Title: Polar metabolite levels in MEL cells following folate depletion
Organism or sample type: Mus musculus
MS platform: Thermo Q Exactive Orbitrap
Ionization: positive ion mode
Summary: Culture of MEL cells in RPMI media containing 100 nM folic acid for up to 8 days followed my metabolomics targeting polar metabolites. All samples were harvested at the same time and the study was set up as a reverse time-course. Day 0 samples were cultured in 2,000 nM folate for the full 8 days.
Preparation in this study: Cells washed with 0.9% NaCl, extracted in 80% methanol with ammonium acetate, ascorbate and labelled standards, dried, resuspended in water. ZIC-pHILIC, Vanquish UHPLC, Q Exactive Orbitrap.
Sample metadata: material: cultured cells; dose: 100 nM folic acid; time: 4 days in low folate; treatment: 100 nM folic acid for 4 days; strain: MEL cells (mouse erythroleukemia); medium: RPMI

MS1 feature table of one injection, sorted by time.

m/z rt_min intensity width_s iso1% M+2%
328.248 2.30 5.2e4 4 - -
369.351 2.32 1.8e5 17 - -
97.991 2.32 1.2e5 20 - -
174.112 2.32 1.1e5 13 - -
706.571 2.32 1.0e5 7 - -
241.154 2.32 1.0e5 9 - -
528.258 2.32 5.6e4 6 - -
100.076 2.35 1.8e5 41 - -
166.086 2.35 1.2e5 12 - -
246.133 2.35 1.0e5 10 - -
246.206 2.35 9.3e4 12 - -
295.238 2.35 6.7e4 12 - -
241.184 2.37 2.3e5 16 - -
78.503 2.37 6.2e4 6 - -
183.092 2.40 1.0e5 10 - -
139.050 2.40 9.8e4 19 - -
689.558 2.40 8.8e4 12 - -
722.596 2.40 8.1e4 9 - -
204.087 2.40 8.0e4 12 - -
822.635 2.40 7.6e4 9 - -
251.981 2.40 5.1e4 4 - -
302.122 2.40 4.9e4 4 - -
254.211 2.40 4.9e4 4 - -
87.092 2.42 2.0e5 404 - -
620.436 2.42 1.1e5 41 - -
250.051 2.42 1.0e5 22 - -
675.542 2.42 8.6e4 19 - -
210.160 2.42 7.6e4 6 - -
155.107 2.42 7.0e4 10 - -
291.227 2.42 6.0e4 6 - -
862.627 2.42 5.3e4 6 - -
84.507 2.45 3.8e5 35 - -
91.743 2.45 8.1e4 6 - -
152.107 2.45 6.4e4 6 - -
160.076 2.47 2.7e5 12 - -
301.118 2.47 2.4e5 16 - -
182.092 2.47 1.9e5 15 - -
85.076 2.47 1.3e5 59 - -
167.081 2.47 1.1e5 6 - -
228.159 2.47 1.0e5 19 - -
